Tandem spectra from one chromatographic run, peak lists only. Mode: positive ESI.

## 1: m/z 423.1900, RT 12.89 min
Strong (> 50 %) | 383.3359, 158.1209, 383.2073, 382.3290
Medium (15–50 %) | 383.3056, 109.0993, 193.1012, 145.0878, 159.1279, 182.1183

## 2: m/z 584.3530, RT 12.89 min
Strong (> 50 %) | 133.0863, 89.0597, 554.8674, 89.0678, 554.3656
Medium (15–50 %) | 371.2189, 204.0722, 384.9904, 460.1195, 472.7229

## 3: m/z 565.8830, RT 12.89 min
Strong (> 50 %) | 89.0602, 117.0963, 133.0802, 115.0855
Medium (15–50 %) | 442.8046, 532.3551, 161.1203, 89.0643, 72.0436, 260.0841

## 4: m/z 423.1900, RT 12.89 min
Strong (> 50 %) | 383.1955, 149.1383, 382.3163, 158.1168, 158.1261, 145.0321
Medium (15–50 %) | 283.1100, 79.0474, 138.1460, 341.2672

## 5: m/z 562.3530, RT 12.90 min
Strong (> 50 %) | 562.3605
Medium (15–50 %) | 133.0877, 532.8553, 89.0607
Weak (≤ 15 %) | 267.1848, 177.1055, 243.1497, 533.3700, 463.2304, 133.0777

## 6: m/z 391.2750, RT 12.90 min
Strong (> 50 %) | 163.0605, 149.0271, 149.0207, 149.0349, 177.0692
Medium (15–50 %) | 229.2010, 135.1119, 177.0762, 95.0940, 161.1338

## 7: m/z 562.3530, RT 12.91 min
Strong (> 50 %) | 562.3591, 133.0882, 532.3580
Medium (15–50 %) | 282.0553, 281.0473, 133.0831, 177.1107, 532.8576, 102.0662, 118.1052

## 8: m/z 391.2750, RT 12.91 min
Strong (> 50 %) | 149.0247, 163.0585
Medium (15–50 %) | 149.1330, 177.0769, 231.2186, 149.0152, 352.1951, 341.3130, 391.2723, 191.1844

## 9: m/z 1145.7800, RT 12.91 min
Strong (> 50 %) | 1145.7714
Weak (≤ 15 %) | 554.8886, 769.5344, 905.0238, 1118.1666, 209.1141, 1019.5034, 1086.0688, 1109.5500, 978.4586

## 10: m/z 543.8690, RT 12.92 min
Strong (> 50 %) | 89.0614, 177.1243, 376.3174, 209.0901
Medium (15–50 %) | 90.0646, 249.1048, 481.2526, 177.1116, 221.1414, 377.2254

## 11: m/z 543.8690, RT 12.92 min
Strong (> 50 %) | 510.3524, 89.0712, 144.0820, 133.0829, 525.3546, 166.0935, 258.9330, 528.4514
Medium (15–50 %) | 509.4285, 445.3145

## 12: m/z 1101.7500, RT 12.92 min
Strong (> 50 %) | 630.6581, 824.4972, 1000.6516, 688.3981, 117.0887, 545.5590
Medium (15–50 %) | 620.4081, 812.8561, 846.0436, 1080.9609

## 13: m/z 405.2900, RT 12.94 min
Strong (> 50 %) | 95.0910, 151.1233, 245.2302, 149.0261, 149.1331
Medium (15–50 %) | 387.3138, 153.0367, 188.1518, 348.0998, 149.1392

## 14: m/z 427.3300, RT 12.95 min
Strong (> 50 %) | 83.0896, 83.0836, 173.1302, 77.0415, 287.2092
Medium (15–50 %) | 253.1976, 177.1294, 341.0082, 254.0212, 409.3453

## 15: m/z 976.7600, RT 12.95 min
Strong (> 50 %) | 976.7569
Weak (≤ 15 %) | 174.1342, 790.5065, 133.0863, 763.9402, 931.7181, 341.3490, 695.7621, 962.6329, 636.3783

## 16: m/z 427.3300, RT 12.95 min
Strong (> 50 %) | 83.0942, 83.0876, 359.6832
Medium (15–50 %) | 410.3467, 289.2207, 409.1345, 161.0219, 69.0746, 95.0860, 232.1441

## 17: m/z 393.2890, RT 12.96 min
Strong (> 50 %) | 352.3604, 270.2806
Medium (15–50 %) | 270.2720, 353.3572, 109.1016, 135.1180, 271.2784
Weak (≤ 15 %) | 107.0855, 271.2879, 343.3445

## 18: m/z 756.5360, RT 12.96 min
Strong (> 50 %) | 408.9872, 683.4152, 256.0676, 709.6119, 333.1954, 739.3503, 314.1787, 336.2555, 89.0615, 388.3192

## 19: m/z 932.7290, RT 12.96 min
Strong (> 50 %) | 932.7262
Weak (≤ 15 %) | 865.6217, 888.6942, 263.0309, 385.3663, 125.1320, 845.5125, 887.6683, 445.3051, 249.1796

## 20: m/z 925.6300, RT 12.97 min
Strong (> 50 %) | 925.6259
Weak (≤ 15 %) | 505.4254, 897.1218, 173.1236, 841.3217, 867.6566, 772.5112, 698.7724, 772.3885, 912.6289

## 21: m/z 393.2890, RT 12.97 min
Strong (> 50 %) | 352.3626, 270.2832
Medium (15–50 %) | 95.0900, 123.1191, 285.2668
Weak (≤ 15 %) | 109.1034, 343.3456, 137.1336, 81.0714, 124.1229

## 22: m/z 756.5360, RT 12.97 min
Strong (> 50 %) | 694.0776, 234.1848, 501.3896, 739.6106, 173.1268, 456.1510
Medium (15–50 %) | 729.4141, 747.9498, 122.9314, 693.2945

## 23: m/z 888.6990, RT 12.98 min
Strong (> 50 %) | 888.6978
Weak (≤ 15 %) | 843.6635, 133.0853, 844.6265, 177.1103, 341.3511, 574.3615, 263.1781, 221.1465, 60.0575

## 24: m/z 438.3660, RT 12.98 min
Strong (> 50 %) | 210.1496, 128.0718
Medium (15–50 %) | 182.1550
Weak (≤ 15 %) | 438.3616, 111.0428, 100.0761, 95.0926, 100.1112, 133.0892, 183.1696

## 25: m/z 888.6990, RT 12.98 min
Strong (> 50 %) | 888.6995
Weak (≤ 15 %) | 821.6118, 843.6363, 261.1883, 177.1254, 511.8311, 848.9346, 142.1773, 883.2188, 161.1176

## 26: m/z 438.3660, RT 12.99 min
Strong (> 50 %) | 210.1497, 182.1559
Medium (15–50 %) | 128.0714
Weak (≤ 15 %) | 111.0444, 100.0751, 100.0813, 129.0597, 357.1558

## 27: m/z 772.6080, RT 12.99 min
Strong (> 50 %) | 772.6134
Medium (15–50 %) | 755.5862, 133.0863, 177.1125, 756.5912
Weak (≤ 15 %) | 341.3407, 117.0966, 385.3636, 297.2802, 89.0598

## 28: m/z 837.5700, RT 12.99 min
Strong (> 50 %) | 837.5699
Weak (≤ 15 %) | 582.7572, 753.4568, 829.5610, 438.3460, 355.0704, 558.4702, 788.3981, 802.0372, 281.2437

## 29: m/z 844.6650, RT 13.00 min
Strong (> 50 %) | 844.6741
Weak (≤ 15 %) | 799.6323, 800.6208, 816.5554, 133.0813, 169.2034, 265.1595, 161.1142, 455.3550, 221.1309

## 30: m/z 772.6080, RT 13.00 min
Strong (> 50 %) | 772.6161
Medium (15–50 %) | 755.5917, 133.0865, 756.6038, 177.1172, 265.1696
Weak (≤ 15 %) | 177.1094, 89.0593, 385.3769, 297.2750

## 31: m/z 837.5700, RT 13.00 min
Strong (> 50 %) | 837.5726
Weak (≤ 15 %) | 553.4550, 512.2676, 274.7052, 273.1389, 59.0524, 795.5477, 582.1386, 676.3384, 278.3265

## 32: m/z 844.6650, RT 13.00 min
Strong (> 50 %) | 777.5720, 799.6210
Medium (15–50 %) | 341.3420, 725.8829, 794.1955, 385.3761, 221.1493, 386.3645, 254.2962, 581.4727

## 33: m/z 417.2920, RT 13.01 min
Strong (> 50 %) | 332.1051, 149.0261, 202.1725, 107.0891
Medium (15–50 %) | 315.2148, 399.3094, 376.2711, 191.1870, 167.0697, 243.2072

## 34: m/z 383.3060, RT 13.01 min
Strong (> 50 %) | 83.0881, 267.1212, 109.1058, 67.0617, 95.0852, 174.1045, 147.0913, 209.0758
Medium (15–50 %) | 137.0621, 109.1010

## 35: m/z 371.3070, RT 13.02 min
Strong (> 50 %) | 290.1796, 79.0615, 95.0868, 81.0711
Medium (15–50 %) | 253.0390, 119.0533, 177.0065, 290.8289, 123.0340, 321.2435

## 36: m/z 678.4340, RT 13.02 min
Strong (> 50 %) | 678.4383
Weak (≤ 15 %) | 660.5736, 173.1214, 403.9781, 581.3845, 581.5842, 433.2735, 660.4886, 208.1435, 455.3362

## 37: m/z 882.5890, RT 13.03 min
Strong (> 50 %) | 882.5792
Weak (≤ 15 %) | 463.3079, 865.6120, 873.6478, 327.7390, 329.1399, 773.9432, 267.1649, 269.1788, 824.9360

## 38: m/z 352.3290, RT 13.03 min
Strong (> 50 %) | 135.1190, 121.1041, 173.1073, 83.0880, 279.0909, 237.1173, 112.0886, 93.0684, 228.1857, 111.1190

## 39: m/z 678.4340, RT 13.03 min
Strong (> 50 %) | 465.3577, 537.5046, 153.0882, 561.4232, 188.0739, 371.2177, 409.0657, 257.0909, 291.2156, 671.9048

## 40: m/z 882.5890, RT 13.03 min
Strong (> 50 %) | 852.5878, 757.5439, 837.1437, 263.1752, 685.1786, 849.0429, 175.1006, 529.3766
Medium (15–50 %) | 866.4255, 693.2868

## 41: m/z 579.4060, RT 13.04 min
Strong (> 50 %) | 409.2962, 409.3318, 381.2602, 250.1584
Medium (15–50 %) | 501.4581, 214.1269, 467.8342, 275.1175, 391.2870, 297.2711

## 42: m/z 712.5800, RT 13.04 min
Strong (> 50 %) | 712.5865
Medium (15–50 %) | 133.0917, 133.0829, 668.5416
Weak (≤ 15 %) | 556.3947, 341.3445, 416.2614, 181.1987, 297.3175, 535.4557

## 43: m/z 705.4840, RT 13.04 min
Strong (> 50 %) | 705.4897
Weak (≤ 15 %) | 232.1176, 467.3221, 339.2030, 137.1142, 154.1087, 632.4040, 301.0673, 496.8393, 287.1846

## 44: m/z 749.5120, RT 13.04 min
Strong (> 50 %) | 210.1566, 719.4879, 126.0970, 135.0948, 683.5231
Medium (15–50 %) | 460.3012, 613.7785, 582.1793, 231.1601, 349.2138

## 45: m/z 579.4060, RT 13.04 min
Strong (> 50 %) | 409.2928, 579.4076, 391.2821
Medium (15–50 %) | 178.1278, 363.2672, 281.2560, 539.0410, 237.1793, 301.0738, 392.2934

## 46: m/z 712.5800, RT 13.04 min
Strong (> 50 %) | 667.5400, 668.5413, 133.0887
Medium (15–50 %) | 545.3194, 341.3443, 385.3626, 117.0935, 373.2746, 539.5976, 583.8470

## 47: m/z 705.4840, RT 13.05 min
Strong (> 50 %) | 705.4921
Weak (≤ 15 %) | 431.7761, 499.4487, 493.3513, 229.1405, 443.3215, 557.4473, 551.4918, 207.1421, 650.9272

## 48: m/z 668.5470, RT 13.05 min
Strong (> 50 %) | 668.5521, 623.5146
Medium (15–50 %) | 371.2343, 632.4765, 177.1155, 133.0809, 608.8270, 133.0913, 519.3963, 581.9536

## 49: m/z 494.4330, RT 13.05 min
Strong (> 50 %) | 376.3658, 376.3506
Medium (15–50 %) | 453.3216, 377.3790, 453.2889, 394.3685, 453.3064
Weak (≤ 15 %) | 109.1081, 377.3638, 100.1137

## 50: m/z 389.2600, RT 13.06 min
Strong (> 50 %) | 372.2890
Medium (15–50 %) | 176.0657, 175.0571
Weak (≤ 15 %) | 373.2990, 273.1747, 161.0467, 307.2883, 343.2471, 319.2564, 315.2207

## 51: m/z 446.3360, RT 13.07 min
Strong (> 50 %) | 405.3240, 446.3323
Medium (15–50 %) | 391.7047, 406.3317, 85.1024, 277.1789
Weak (≤ 15 %) | 304.2016, 121.1041, 147.1164, 195.0203

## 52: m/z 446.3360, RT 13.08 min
Strong (> 50 %) | 405.3207
Medium (15–50 %) | 406.3224, 405.3349, 405.3008, 193.0910, 406.1704, 280.1323
Weak (≤ 15 %) | 139.1120, 406.3439, 387.2542

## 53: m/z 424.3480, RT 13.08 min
Strong (> 50 %) | 182.1197
Medium (15–50 %) | 100.0401, 182.1289
Weak (≤ 15 %) | 383.3402, 146.1070, 281.1375, 111.1081, 133.0834, 408.3041, 100.0816

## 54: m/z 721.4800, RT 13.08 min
Strong (> 50 %) | 721.4888
Weak (≤ 15 %) | 677.2614, 563.5040, 624.1873, 89.1119, 443.3477, 499.4821, 442.2424, 501.3107, 273.1802

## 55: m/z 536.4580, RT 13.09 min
Strong (> 50 %) | 449.2972, 281.0536
Medium (15–50 %) | 223.0629, 223.0524, 413.8072, 133.0871, 207.0369
Weak (≤ 15 %) | 536.4600, 420.3632, 147.0633

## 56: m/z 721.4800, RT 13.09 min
Strong (> 50 %) | 721.4859
Weak (≤ 15 %) | 600.5592, 117.0951, 637.2395, 175.1305, 686.4844, 634.1925, 547.4701, 603.3400, 620.3517

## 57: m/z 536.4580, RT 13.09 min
Strong (> 50 %) | 223.0646, 281.0531, 379.1964, 127.1599, 449.3013, 239.1607, 341.3500
Medium (15–50 %) | 449.2867, 139.0333, 196.1062

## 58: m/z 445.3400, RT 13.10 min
Strong (> 50 %) | 405.3261, 445.3347, 320.2749, 147.0758
Medium (15–50 %) | 223.0690, 405.3378, 191.1838, 148.0596, 404.2975, 428.3069

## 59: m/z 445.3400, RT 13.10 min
Strong (> 50 %) | 405.3244
Medium (15–50 %) | 405.3117
Weak (≤ 15 %) | 277.0550, 427.2677, 404.3041, 223.0593, 248.2449, 159.0802, 395.2693, 245.0706

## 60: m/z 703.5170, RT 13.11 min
Strong (> 50 %) | 200.1256, 485.2464, 310.1721, 563.5066, 629.4472, 647.3685
Medium (15–50 %) | 305.1607, 408.2577, 679.0331, 349.2417

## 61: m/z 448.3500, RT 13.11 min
Strong (> 50 %) | 407.3334
Medium (15–50 %) | 407.3499, 234.1478, 205.0097
Weak (≤ 15 %) | 381.9583, 408.3246, 259.0675, 121.1061, 255.1496, 251.0929

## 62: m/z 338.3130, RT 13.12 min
Strong (> 50 %) | 97.0992, 149.1361, 114.0884, 69.0733
Medium (15–50 %) | 71.0834, 107.0828, 81.0736, 97.0611, 281.2183, 109.1047

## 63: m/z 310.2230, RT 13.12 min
Strong (> 50 %) | 186.1244, 282.1302
Medium (15–50 %) | 198.0918, 101.0605, 114.9677, 172.0871, 186.1369, 213.1521, 265.1103, 79.0567

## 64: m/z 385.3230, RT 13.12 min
Strong (> 50 %) | 105.0404, 261.0766, 223.8015, 159.1223, 202.1666, 276.1329, 373.4416, 303.2528, 355.8831, 159.0667

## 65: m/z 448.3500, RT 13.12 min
Strong (> 50 %) | 407.3424
Weak (≤ 15 %) | 403.3065, 362.0108, 349.3487, 261.2600, 287.2718, 404.3181, 81.0732, 128.1093, 183.0917

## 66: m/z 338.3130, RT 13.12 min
Strong (> 50 %) | 111.0787, 265.1096, 107.0922, 142.1562, 69.0738, 282.1909, 114.0900, 235.1391, 338.3156, 165.0884

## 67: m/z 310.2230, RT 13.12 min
Strong (> 50 %) | 186.1274
Medium (15–50 %) | 283.1054, 238.1704, 280.1284, 270.2861, 224.1506, 198.1302, 186.1377, 228.0868, 308.1392

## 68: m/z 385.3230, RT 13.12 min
Strong (> 50 %) | 367.3111, 135.1182, 97.1098, 162.0021, 367.3338, 231.1033, 293.1736, 322.1767, 300.2752
Medium (15–50 %) | 259.1520

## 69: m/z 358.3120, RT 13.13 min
Strong (> 50 %) | 88.0219, 250.1574, 137.0602, 89.0776, 120.0992, 318.1749
Medium (15–50 %) | 217.0842, 124.0749, 176.1216, 211.9624

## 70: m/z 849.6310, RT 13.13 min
Strong (> 50 %) | 423.3413, 432.4064, 117.0878, 822.5261, 809.4695, 602.2964, 377.2242, 115.0787, 442.2959, 680.4526

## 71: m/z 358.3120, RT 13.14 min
Strong (> 50 %) | 189.0659
Medium (15–50 %) | 177.1136, 247.1504, 211.9540, 152.9965, 216.1784, 117.0703, 149.1353, 91.0523, 95.0945

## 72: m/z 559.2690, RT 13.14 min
Strong (> 50 %) | 266.9688, 344.0464, 477.3212, 439.3330
Medium (15–50 %) | 217.2015, 200.1029, 447.2234, 514.4584, 519.1597, 473.0795

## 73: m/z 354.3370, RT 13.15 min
Strong (> 50 %) | 284.2983
Weak (≤ 15 %) | 200.2114, 102.0920, 273.1613, 185.1205, 119.0615, 133.0626, 185.0077, 285.3301, 89.0641

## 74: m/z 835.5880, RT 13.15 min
Strong (> 50 %) | 356.0752, 835.5977, 357.0702, 310.2140, 441.2873, 115.0726, 417.3155
Medium (15–50 %) | 272.1927, 353.1983, 358.0706

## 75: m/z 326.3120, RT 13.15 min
Strong (> 50 %) | 284.3348, 267.0143, 240.1774
Medium (15–50 %) | 160.1228, 135.0806, 191.1885, 228.0814, 74.0609, 111.0821, 259.0069

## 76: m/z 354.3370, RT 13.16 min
Strong (> 50 %) | 284.3058
Medium (15–50 %) | 251.0975, 285.3067, 282.1307, 200.2131, 354.3337, 135.1228, 199.1354, 103.0740, 239.1220

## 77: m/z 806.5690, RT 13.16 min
Strong (> 50 %) | 806.5776
Weak (≤ 15 %) | 516.2429, 604.4579, 773.0211, 648.5163, 543.8317, 117.0979, 556.4199, 695.4557, 298.0857

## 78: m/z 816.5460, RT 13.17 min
Strong (> 50 %) | 816.5418
Weak (≤ 15 %) | 610.2668, 541.4063, 615.7349, 662.4572, 730.1127, 210.7906, 430.1088, 631.4655, 173.0927

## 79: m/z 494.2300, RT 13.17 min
Strong (> 50 %) | 412.2874, 453.3076, 453.3259, 413.2922, 224.9430
Medium (15–50 %) | 255.0862, 224.9581, 453.3495, 379.0065, 454.3205

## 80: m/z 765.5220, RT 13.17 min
Strong (> 50 %) | 597.3405, 748.5599, 729.0150, 115.0820, 336.2325, 463.3677, 711.6072
Medium (15–50 %) | 361.2036, 493.3307, 684.9669

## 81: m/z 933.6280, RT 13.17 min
Strong (> 50 %) | 933.6240
Weak (≤ 15 %) | 589.3723, 762.2531, 890.6186, 573.1817, 841.5618, 507.3395, 485.4037, 775.4034, 397.1854

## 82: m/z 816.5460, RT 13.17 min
Strong (> 50 %) | 816.5527
Weak (≤ 15 %) | 402.9568, 788.5421, 355.0700, 445.7950, 277.1870, 798.8340, 757.0421, 528.2694, 179.1267

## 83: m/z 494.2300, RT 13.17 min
Strong (> 50 %) | 416.3441, 453.3051, 224.9542, 126.9437, 266.1055, 122.1075
Medium (15–50 %) | 311.2491, 224.9399, 412.2782, 224.9128

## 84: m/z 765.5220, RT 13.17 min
Strong (> 50 %) | 765.5320
Medium (15–50 %) | 616.0623, 267.1393, 462.2312, 598.3703
Weak (≤ 15 %) | 628.8948, 409.2712, 358.2372, 637.2833, 713.3215

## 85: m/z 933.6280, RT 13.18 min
Strong (> 50 %) | 933.6304
Weak (≤ 15 %) | 776.8737, 525.2507, 585.4454, 601.4352, 254.9420, 235.0911, 446.3263, 285.1957, 630.2100

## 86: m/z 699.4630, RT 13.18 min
Strong (> 50 %) | 699.4743
Weak (≤ 15 %) | 698.9682, 699.5626, 698.5209

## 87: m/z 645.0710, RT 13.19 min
Strong (> 50 %) | 362.2755, 591.8851, 513.4158, 513.9905
Medium (15–50 %) | 608.2502, 561.3040, 234.1052, 324.3033, 390.2343, 417.1650

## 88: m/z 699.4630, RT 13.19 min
Strong (> 50 %) | 699.4746
Weak (≤ 15 %) | 698.9695, 699.5594

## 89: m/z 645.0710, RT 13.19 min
Strong (> 50 %) | 645.0672
Medium (15–50 %) | 622.4081, 461.3025
Weak (≤ 15 %) | 415.2632, 568.9752, 271.1519, 571.3507, 530.9698, 59.0481, 199.9632

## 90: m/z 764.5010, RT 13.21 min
Strong (> 50 %) | 764.5010
Medium (15–50 %) | 708.1676, 283.1201
Weak (≤ 15 %) | 295.0854, 707.1570, 708.1901, 394.0047, 108.0815, 327.1764, 742.5010

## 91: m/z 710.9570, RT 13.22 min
Strong (> 50 %) | 375.3153, 131.0537, 475.2845, 87.0805, 157.1053, 117.0899, 153.1639, 396.2394, 577.5400
Medium (15–50 %) | 521.6005

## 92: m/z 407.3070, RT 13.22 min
Strong (> 50 %) | 284.3180, 123.1197, 121.1034
Medium (15–50 %) | 149.1348, 109.1005, 357.3486, 175.1508, 310.1745, 367.3881, 95.0778

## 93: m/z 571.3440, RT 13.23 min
Strong (> 50 %) | 247.0567
Medium (15–50 %) | 325.3126
Weak (≤ 15 %) | 248.0592, 326.3154, 220.0294, 193.2012, 133.0927

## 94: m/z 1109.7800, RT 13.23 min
Strong (> 50 %) | 302.3138, 934.6050
Medium (15–50 %) | 556.5549, 623.5438, 635.9103, 916.9383, 749.8876, 1095.4796, 335.3013, 605.2987

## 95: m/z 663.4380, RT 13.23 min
Strong (> 50 %) | 145.1075, 623.3563
Medium (15–50 %) | 531.2736, 600.4985, 243.1631, 505.3964, 160.0744, 365.2550, 395.7253, 439.3127

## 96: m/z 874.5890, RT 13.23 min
Strong (> 50 %) | 874.5974
Weak (≤ 15 %) | 177.1715, 431.2721, 729.2128, 457.3630, 870.3370, 121.0934, 263.1608, 465.2690, 657.3948

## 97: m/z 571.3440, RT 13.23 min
Strong (> 50 %) | 247.0585
Medium (15–50 %) | 325.3094
Weak (≤ 15 %) | 325.3229, 248.0638, 248.0539, 458.4286

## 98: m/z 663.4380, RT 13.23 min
Strong (> 50 %) | 495.2642, 368.1187
Medium (15–50 %) | 578.5307, 303.2182, 223.0896, 169.0509, 201.0793, 489.3732, 646.5674, 296.2885

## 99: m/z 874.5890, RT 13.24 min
Strong (> 50 %) | 874.5833
Medium (15–50 %) | 355.0740
Weak (≤ 15 %) | 323.2652, 865.5837, 99.0877, 710.0855, 673.5461, 777.1342, 835.0125, 250.1823

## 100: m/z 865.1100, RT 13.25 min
Strong (> 50 %) | 175.1366, 186.1237, 865.0989, 273.1896, 441.2962
Medium (15–50 %) | 339.2217, 399.3263, 117.0930, 783.1060, 210.1829

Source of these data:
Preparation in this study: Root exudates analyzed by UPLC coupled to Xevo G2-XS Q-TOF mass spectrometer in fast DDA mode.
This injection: run type: pooled QC
Study: CoverCrop RootExudates LCMS/MS DDA
Accession: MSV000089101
